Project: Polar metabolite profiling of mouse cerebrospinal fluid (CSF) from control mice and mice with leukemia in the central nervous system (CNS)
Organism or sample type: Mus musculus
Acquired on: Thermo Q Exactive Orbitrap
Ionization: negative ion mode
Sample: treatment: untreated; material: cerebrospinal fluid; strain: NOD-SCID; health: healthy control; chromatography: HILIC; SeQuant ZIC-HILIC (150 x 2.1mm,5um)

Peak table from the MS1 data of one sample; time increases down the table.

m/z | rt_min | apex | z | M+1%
228.052 | 10.26 | 6.4e5 | - | -
353.073 | 10.26 | 6.3e5 | - | -
197.996 | 10.26 | 6.1e5 | - | -
317.016 | 10.26 | 6.0e5 | - | -
458.903 | 10.26 | 5.5e5 | - | -
107.024 | 10.26 | 5.0e5 | - | -
387.058 | 10.29 | 1.2e6 | 1 | 25
219.034 | 10.29 | 6.0e5 | - | -
289.021 | 10.29 | 5.3e5 | - | -
299.041 | 10.29 | 5.0e5 | - | -
139.051 | 10.29 | 4.8e5 | - | -
222.062 | 10.30 | 7.3e5 | - | -
381.049 | 10.31 | 5.1e6 | - | -
257.982 | 10.31 | 2.2e6 | - | -
353.054 | 10.31 | 2.0e6 | - | -
141.020 | 10.31 | 2.0e6 | - | -
586.993 | 10.31 | 1.6e6 | 1 | 16
364.992 | 10.31 | 1.6e6 | - | -
362.994 | 10.31 | 1.5e6 | - | -
380.053 | 10.31 | 1.2e6 | - | -
426.938 | 10.31 | 1.2e6 | - | -
98.025 | 10.31 | 1.2e6 | - | -
405.030 | 10.31 | 1.1e6 | - | -
307.048 | 10.31 | 1.0e6 | - | -
383.064 | 10.31 | 7.3e5 | - | -
281.028 | 10.31 | 7.0e5 | - | -
364.058 | 10.31 | 6.6e5 | - | -
290.052 | 10.31 | 5.3e5 | - | -
352.058 | 10.31 | 5.2e5 | - | -
423.040 | 10.33 | 2.1e6 | - | -
152.981 | 10.34 | 2.7e6 | - | -
177.041 | 10.34 | 2.4e6 | - | -
337.041 | 10.34 | 2.4e6 | 1 | 11
441.051 | 10.34 | 1.6e6 | - | -
275.013 | 10.34 | 1.3e6 | - | -
231.015 | 10.34 | 1.1e6 | - | -
152.989 | 10.34 | 9.7e5 | - | -
350.976 | 10.34 | 9.3e5 | - | -
343.029 | 10.34 | 8.2e5 | - | -
213.002 | 10.34 | 7.9e5 | - | -
425.004 | 10.37 | 3.0e6 | 1 | 15
231.051 | 10.37 | 2.9e6 | 1 | 9
443.015 | 10.37 | 2.3e6 | 1 | 13
361.018 | 10.37 | 2.0e6 | 1 | 18
191.028 | 10.37 | 1.8e6 | - | -
397.044 | 10.37 | 1.5e6 | 1 | 4
157.014 | 10.37 | 1.2e6 | - | -
502.981 | 10.37 | 1.1e6 | 1 | 25
385.052 | 10.37 | 1.1e6 | - | -
599.021 | 10.37 | 9.3e5 | 1 | 31
147.023 | 10.37 | 8.8e5 | - | -
436.054 | 10.37 | 6.3e5 | 1 | 14
100.988 | 10.37 | 6.0e5 | - | -
461.025 | 10.37 | 5.9e5 | - | -
335.062 | 10.39 | 3.8e6 | 1 | 15
129.024 | 10.39 | 1.7e6 | - | -
520.992 | 10.39 | 1.3e6 | 1 | 18
217.016 | 10.39 | 1.2e6 | - | -
177.004 | 10.39 | 9.1e5 | - | -
382.053 | 10.39 | 7.8e5 | - | -
635.043 | 10.39 | 6.4e5 | 1 | 18
601.071 | 10.39 | 4.8e5 | - | -
250.987 | 10.39 | 4.5e5 | - | -
249.062 | 10.39 | 4.4e5 | - | -
617.033 | 10.41 | 1.0e6 | 1 | 35
384.051 | 10.42 | 5.2e6 | - | -
130.999 | 10.42 | 2.7e6 | - | -
129.014 | 10.42 | 2.0e6 | - | -
281.052 | 10.42 | 9.4e5 | - | -
347.043 | 10.42 | 6.5e5 | - | -
511.075 | 10.42 | 5.9e5 | - | -
128.980 | 10.42 | 5.5e5 | - | -
230.067 | 10.42 | 4.5e5 | - | -
322.078 | 10.42 | 4.5e5 | - | -
191.011 | 10.44 | 1.7e6 | - | -
208.046 | 10.44 | 1.2e6 | - | -
421.025 | 10.44 | 9.6e5 | - | -
459.009 | 10.44 | 7.5e5 | - | -
147.077 | 10.44 | 5.7e5 | - | -
311.062 | 10.44 | 5.6e5 | - | -
346.079 | 10.44 | 5.2e5 | - | -
147.019 | 10.44 | 4.9e5 | - | -
174.013 | 10.44 | 4.6e5 | - | -
315.036 | 10.46 | 7.1e5 | - | -
191.090 | 10.47 | 5.1e5 | - | -
615.018 | 10.50 | 1.8e6 | 1 | 30
422.989 | 10.50 | 1.4e6 | 1 | 22
164.996 | 10.50 | 1.3e6 | - | -
101.044 | 10.50 | 1.3e6 | - | -
182.046 | 10.50 | 1.1e6 | - | -
518.976 | 10.50 | 9.8e5 | 1 | 16
633.028 | 10.50 | 8.8e5 | 1 | 44
129.058 | 10.50 | 7.0e5 | - | -
84.046 | 10.50 | 6.1e5 | - | -
536.986 | 10.50 | 5.0e5 | 1 | 12
440.999 | 10.52 | 3.4e6 | - | -
649.022 | 10.52 | 5.3e5 | - | -
73.030 | 10.52 | 5.1e6 | - | -
183.007 | 10.52 | 4.5e6 | - | -
146.046 | 10.52 | 3.4e6 | - | -
118.999 | 10.52 | 2.8e6 | - | -
129.015 | 10.52 | 2.5e6 | - | -
129.014 | 10.52 | 2.1e6 | - | -
98.025 | 10.52 | 1.5e6 | - | -
189.021 | 10.52 | 1.5e6 | - | -
265.057 | 10.52 | 1.5e6 | - | -
172.025 | 10.52 | 1.2e6 | - | -
152.035 | 10.52 | 8.4e5 | - | -
130.051 | 10.52 | 7.5e5 | - | -
437.006 | 10.52 | 7.0e5 | - | -
166.051 | 10.52 | 6.4e5 | - | -
337.048 | 10.52 | 5.5e5 | - | -
212.057 | 10.52 | 5.5e5 | - | -
438.023 | 10.52 | 4.8e5 | - | -
438.983 | 10.54 | 3.0e6 | 1 | 13
631.012 | 10.54 | 1.4e6 | 1 | 31
233.011 | 10.54 | 1.3e6 | - | -
135.056 | 10.55 | 3.6e6 | - | -
453.994 | 10.55 | 3.2e6 | 1 | 22
109.041 | 10.55 | 2.5e6 | - | -
316.068 | 10.55 | 2.3e6 | - | -
185.004 | 10.55 | 1.6e6 | - | -
456.993 | 10.55 | 1.4e6 | 1 | 17
163.018 | 10.55 | 1.2e6 | - | -
184.062 | 10.55 | 1.2e6 | - | -
154.051 | 10.55 | 1.2e6 | - | -
114.020 | 10.55 | 1.1e6 | - | -
137.035 | 10.55 | 6.4e5 | - | -
442.001 | 10.55 | 6.0e5 | - | -
128.981 | 10.55 | 5.8e5 | - | -
247.031 | 10.55 | 5.6e5 | - | -
248.971 | 10.55 | 5.2e5 | - | -
534.970 | 10.55 | 5.0e5 | 1 | 15
423.053 | 10.55 | 4.8e5 | - | -
310.989 | 10.55 | 4.5e5 | - | -
437.019 | 10.57 | 2.2e6 | - | -
72.993 | 10.58 | 1.5e6 | - | -
118.051 | 10.58 | 1.4e6 | - | -
260.041 | 10.58 | 7.4e5 | - | -
194.046 | 10.58 | 6.3e5 | - | -
160.025 | 10.58 | 6.2e5 | - | -
193.062 | 10.58 | 5.4e5 | - | -
647.006 | 10.58 | 4.4e5 | - | -
378.037 | 10.60 | 1.4e6 | - | -
380.037 | 10.60 | 7.7e5 | - | -
95.980 | 10.60 | 6.4e5 | - | -
130.981 | 10.60 | 6.3e5 | - | -
181.062 | 10.60 | 6.1e5 | - | -
437.980 | 10.60 | 5.8e5 | - | -
198.005 | 10.60 | 5.6e5 | - | -
285.025 | 10.60 | 5.4e5 | - | -
325.078 | 10.62 | 3.3e6 | 1 | 14
306.986 | 10.63 | 4.3e6 | 1 | 11
302.052 | 10.63 | 2.4e6 | - | -
228.997 | 10.63 | 2.2e6 | - | -
320.063 | 10.63 | 2.1e6 | 1 | 16
257.031 | 10.63 | 2.1e6 | 1 | 10
129.025 | 10.63 | 1.6e6 | - | -
341.073 | 10.63 | 1.6e6 | 1 | 17
257.982 | 10.63 | 1.2e6 | - | -
364.992 | 10.63 | 1.2e6 | 1 | 20
194.997 | 10.63 | 1.2e6 | - | -
205.036 | 10.63 | 1.2e6 | - | -
602.988 | 10.63 | 9.9e5 | - | -
275.013 | 10.63 | 8.9e5 | - | -
369.047 | 10.63 | 8.6e5 | - | -
350.042 | 10.63 | 5.8e5 | - | -
306.083 | 10.63 | 5.7e5 | - | -
77.013 | 10.63 | 5.6e5 | - | -
166.054 | 10.63 | 5.6e5 | - | -
426.938 | 10.63 | 5.6e5 | - | -
72.009 | 10.63 | 5.6e5 | - | -
458.040 | 10.63 | 5.5e5 | - | -
186.077 | 10.63 | 5.2e5 | - | -
391.100 | 10.63 | 4.7e5 | - | -
251.041 | 10.66 | 9.4e5 | - | -
144.997 | 10.66 | 8.7e5 | - | -
167.002 | 10.66 | 7.4e5 | - | -
197.996 | 10.66 | 6.2e5 | - | -
183.030 | 10.66 | 6.2e5 | - | -
177.031 | 10.66 | 5.8e5 | - | -
115.040 | 10.66 | 4.5e5 | - | -
444.060 | 10.68 | 5.2e5 | - | -
369.032 | 10.68 | 3.3e6 | 1 | 15
385.027 | 10.68 | 2.8e6 | - | -
307.068 | 10.68 | 2.6e6 | - | -
228.052 | 10.68 | 2.4e6 | 1 | 14
436.976 | 10.68 | 1.9e6 | - | -
410.988 | 10.68 | 1.8e6 | 1 | 12
184.025 | 10.68 | 1.7e6 | - | -
142.981 | 10.68 | 1.5e6 | - | -
426.983 | 10.68 | 1.4e6 | - | -
232.046 | 10.68 | 1.0e6 | - | -
242.031 | 10.68 | 9.9e5 | - | -
221.031 | 10.68 | 6.8e5 | - | -
305.033 | 10.68 | 6.4e5 | - | -
408.972 | 10.68 | 6.0e5 | 1 | 33
163.052 | 10.68 | 6.0e5 | - | -
137.035 | 10.68 | 5.8e5 | - | -
392.986 | 10.68 | 4.7e5 | - | -
125.036 | 10.68 | 4.5e5 | - | -
140.012 | 10.71 | 2.0e6 | - | -
387.042 | 10.71 | 1.6e6 | - | -
337.041 | 10.71 | 1.1e6 | - | -
203.001 | 10.71 | 1.0e6 | - | -
70.030 | 10.71 | 5.9e5 | - | -
166.015 | 10.71 | 5.6e5 | - | -
151.994 | 10.71 | 4.7e5 | - | -
187.025 | 10.74 | 1.6e6 | - | -
160.937 | 10.74 | 6.0e5 | - | -
117.037 | 10.74 | 5.8e5 | - | -
170.046 | 10.74 | 5.4e5 | - | -
264.073 | 10.74 | 4.7e5 | - | -
104.990 | 10.76 | 7.5e5 | - | -
290.052 | 10.76 | 4.8e5 | - | -
88.988 | 10.79 | 4.4e6 | - | -
107.024 | 10.79 | 3.1e6 | - | -
105.023 | 10.79 | 2.6e6 | - | -
407.084 | 10.79 | 2.5e6 | 1 | 15
363.021 | 10.79 | 1.5e6 | - | -
274.981 | 10.79 | 1.2e6 | - | -
476.939 | 10.79 | 1.2e6 | 1 | 17
363.033 | 10.79 | 8.7e5 | - | -
458.903 | 10.79 | 7.6e5 | - | -
333.060 | 10.79 | 7.3e5 | - | -
131.016 | 10.79 | 7.1e5 | - | -
347.007 | 10.79 | 6.3e5 | - | -
506.949 | 10.79 | 4.8e5 | - | -
350.074 | 10.79 | 4.7e5 | - | -
292.020 | 10.79 | 4.5e5 | - | -
396.961 | 10.82 | 2.3e6 | 1 | 11
78.959 | 10.82 | 2.1e6 | - | -
198.986 | 10.82 | 1.8e6 | - | -
257.982 | 10.82 | 1.4e6 | - | -
86.025 | 10.82 | 1.2e6 | - | -
290.020 | 10.82 | 1.1e6 | - | -
572.979 | 10.82 | 9.7e5 | - | -
378.962 | 10.82 | 7.1e5 | - | -
204.088 | 10.82 | 6.2e5 | - | -
132.946 | 10.82 | 6.1e5 | - | -
492.942 | 10.82 | 5.5e5 | - | -
297.883 | 10.82 | 4.8e5 | - | -
296.963 | 10.82 | 4.7e5 | - | -
286.920 | 10.82 | 4.5e5 | - | -
376.998 | 10.83 | 8.2e5 | - | -
105.023 | 10.84 | 2.8e6 | - | -
396.973 | 10.84 | 1.8e6 | - | -
362.978 | 10.84 | 1.6e6 | - | -
194.947 | 10.84 | 1.2e6 | - | -
366.010 | 10.84 | 1.0e6 | - | -
334.019 | 10.84 | 9.0e5 | - | -
153.020 | 10.84 | 7.5e5 | - | -
246.030 | 10.84 | 7.4e5 | - | -
130.051 | 10.84 | 7.4e5 | - | -
90.752 | 10.84 | 5.9e5 | - | -
304.992 | 10.84 | 5.5e5 | - | -
275.022 | 10.84 | 5.4e5 | - | -
174.947 | 10.84 | 5.1e5 | - | -
139.051 | 10.84 | 4.9e5 | - | -
193.036 | 10.87 | 5.0e6 | - | -
291.017 | 10.87 | 4.7e6 | - | -
236.041 | 10.87 | 4.6e6 | - | -
88.988 | 10.87 | 4.2e6 | - | -
348.027 | 10.87 | 3.7e6 | - | -
219.032 | 10.87 | 2.9e6 | - | -
237.025 | 10.87 | 2.9e6 | 1 | 10
247.027 | 10.87 | 2.8e6 | 1 | 9
318.016 | 10.87 | 2.7e6 | - | -
365.017 | 10.87 | 1.9e6 | - | -
255.015 | 10.87 | 1.0e6 | - | -
76.970 | 10.87 | 9.9e5 | - | -
436.055 | 10.87 | 7.8e5 | - | -
218.035 | 10.87 | 7.8e5 | - | -
378.049 | 10.87 | 7.6e5 | - | -
169.015 | 10.87 | 6.4e5 | - | -
437.038 | 10.87 | 6.3e5 | - | -
345.047 | 10.87 | 6.2e5 | - | -
295.885 | 10.87 | 5.9e5 | - | -
336.057 | 10.87 | 5.7e5 | - | -
292.068 | 10.87 | 5.0e5 | - | -
241.036 | 10.87 | 4.9e5 | - | -
365.054 | 10.87 | 4.8e5 | - | -
329.052 | 10.87 | 4.7e5 | - | -
474.949 | 10.87 | 4.4e5 | - | -
421.043 | 10.89 | 2.9e6 | - | -
414.051 | 10.89 | 1.1e6 | - | -
507.044 | 10.89 | 7.1e5 | - | -
408.060 | 10.89 | 6.4e5 | 1 | 37
359.063 | 10.89 | 5.0e5 | - | -
161.046 | 10.90 | 1.8e6 | - | -
105.048 | 10.90 | 1.0e6 | - | -
215.033 | 10.90 | 8.8e5 | - | -
319.031 | 10.90 | 7.6e5 | - | -
197.977 | 10.90 | 7.2e5 | - | -
345.058 | 10.90 | 6.5e5 | - | -
163.061 | 10.90 | 6.1e5 | - | -
454.066 | 10.90 | 5.2e5 | - | -
231.015 | 10.90 | 4.9e5 | - | -
327.036 | 10.90 | 4.6e5 | - | -
321.028 | 10.92 | 3.0e6 | 1 | 13
320.031 | 10.92 | 8.8e5 | - | -
257.982 | 10.92 | 8.4e5 | - | -
233.031 | 10.92 | 8.3e5 | - | -
197.996 | 10.92 | 6.4e5 | - | -
243.015 | 10.92 | 6.0e5 | - | -
392.028 | 10.94 | 2.5e6 | - | -
393.068 | 10.94 | 1.4e6 | - | -
453.034 | 10.94 | 1.3e6 | - | -
134.046 | 10.95 | 3.7e6 | - | -
452.050 | 10.95 | 2.7e6 | 1 | 19
206.031 | 10.95 | 2.4e6 | - | -
130.023 | 10.95 | 2.2e6 | - | -
385.042 | 10.95 | 1.6e6 | - | -
522.976 | 10.95 | 1.0e6 | - | -
451.054 | 10.95 | 9.6e5 | - | -
146.010 | 10.95 | 8.9e5 | - | -
426.043 | 10.95 | 6.6e5 | - | -
165.020 | 10.95 | 5.2e5 | - | -
280.978 | 10.95 | 5.2e5 | - | -
537.054 | 10.97 | 4.8e5 | - | -
198.005 | 10.97 | 1.3e6 | - | -
149.009 | 10.97 | 1.1e6 | - | -
277.038 | 10.97 | 1.1e6 | - | -
244.046 | 10.97 | 6.1e5 | - | -
153.991 | 10.97 | 4.9e5 | - | -
395.084 | 10.97 | 4.5e5 | - | -
249.042 | 10.99 | 8.3e5 | - | -
361.090 | 11.00 | 2.1e6 | - | -
527.070 | 11.00 | 7.9e5 | - | -
146.994 | 11.00 | 6.0e5 | - | -
200.986 | 11.00 | 5.4e5 | - | -
261.025 | 11.03 | 2.1e6 | 1 | 9
426.983 | 11.03 | 1.5e6 | 1 | 16
218.039 | 11.03 | 8.6e5 | - | -
394.044 | 11.03 | 5.3e5 | - | -
378.037 | 11.05 | 2.6e6 | - | -
135.038 | 11.05 | 1.5e6 | - | -
408.032 | 11.05 | 8.7e5 | - | -
422.985 | 11.05 | 7.4e5 | - | -
407.009 | 11.05 | 6.2e5 | - | -
135.018 | 11.05 | 5.5e5 | - | -
295.010 | 11.05 | 5.5e5 | - | -
616.997 | 11.05 | 5.1e5 | 1 | 27
423.000 | 11.07 | 1.5e6 | - | -
456.993 | 11.08 | 4.8e6 | 1 | 20
135.037 | 11.08 | 3.4e6 | - | -
134.988 | 11.08 | 2.9e6 | - | -
423.053 | 11.08 | 2.9e6 | - | -
135.071 | 11.08 | 2.3e6 | - | -
171.030 | 11.08 | 2.0e6 | - | -
380.037 | 11.08 | 1.7e6 | 1 | 31
135.022 | 11.08 | 1.3e6 | - | -
423.062 | 11.08 | 1.1e6 | - | -
135.012 | 11.08 | 9.6e5 | - | -
437.006 | 11.08 | 8.9e5 | - | -
306.052 | 11.08 | 8.7e5 | - | -
86.001 | 11.08 | 7.0e5 | - | -
602.988 | 11.08 | 6.6e5 | - | -
257.982 | 11.08 | 6.3e5 | - | -
335.063 | 11.08 | 5.5e5 | - | -
351.027 | 11.08 | 4.7e5 | - | -
438.008 | 11.08 | 4.6e5 | - | -
110.991 | 11.08 | 4.5e5 | - | -
647.007 | 11.10 | 3.2e6 | 1 | 24
152.987 | 11.11 | 9.4e5 | - | -
536.959 | 11.11 | 9.2e5 | - | -
105.758 | 11.11 | 7.2e5 | - | -
422.977 | 11.11 | 5.4e5 | - | -
206.935 | 11.11 | 5.1e5 | - | -
306.083 | 11.11 | 4.8e5 | - | -
438.983 | 11.13 | 4.0e6 | 1 | 19
207.005 | 11.13 | 1.7e6 | - | -
135.056 | 11.13 | 1.5e6 | - | -
135.041 | 11.13 | 1.2e6 | - | -
89.006 | 11.13 | 1.1e6 | - | -
182.997 | 11.13 | 6.5e5 | - | -
125.002 | 11.13 | 5.8e5 | - | -
215.020 | 11.13 | 5.7e5 | - | -
422.791 | 11.13 | 5.4e5 | - | -
91.700 | 11.13 | 4.5e5 | - | -
534.970 | 11.15 | 1.9e6 | - | -
417.041 | 11.15 | 5.5e5 | - | -
135.072 | 11.16 | 2.7e6 | - | -
118.015 | 11.16 | 6.3e5 | - | -
278.057 | 11.16 | 5.3e5 | - | -
134.996 | 11.16 | 5.2e5 | - | -
114.020 | 11.16 | 4.7e5 | - | -
207.094 | 11.16 | 4.7e5 | - | -
127.004 | 11.19 | 5.5e6 | - | -
307.048 | 11.19 | 3.1e6 | - | -
279.053 | 11.19 | 2.5e6 | - | -
72.993 | 11.19 | 1.4e6 | - | -
281.052 | 11.19 | 1.2e6 | - | -
279.036 | 11.19 | 1.1e6 | - | -
180.060 | 11.19 | 5.4e5 | - | -
313.066 | 11.19 | 5.3e5 | - | -
182.046 | 11.19 | 5.1e5 | - | -
101.044 | 11.19 | 4.8e5 | - | -
251.041 | 11.19 | 4.8e5 | - | -
306.986 | 11.21 | 4.6e6 | 1 | 10
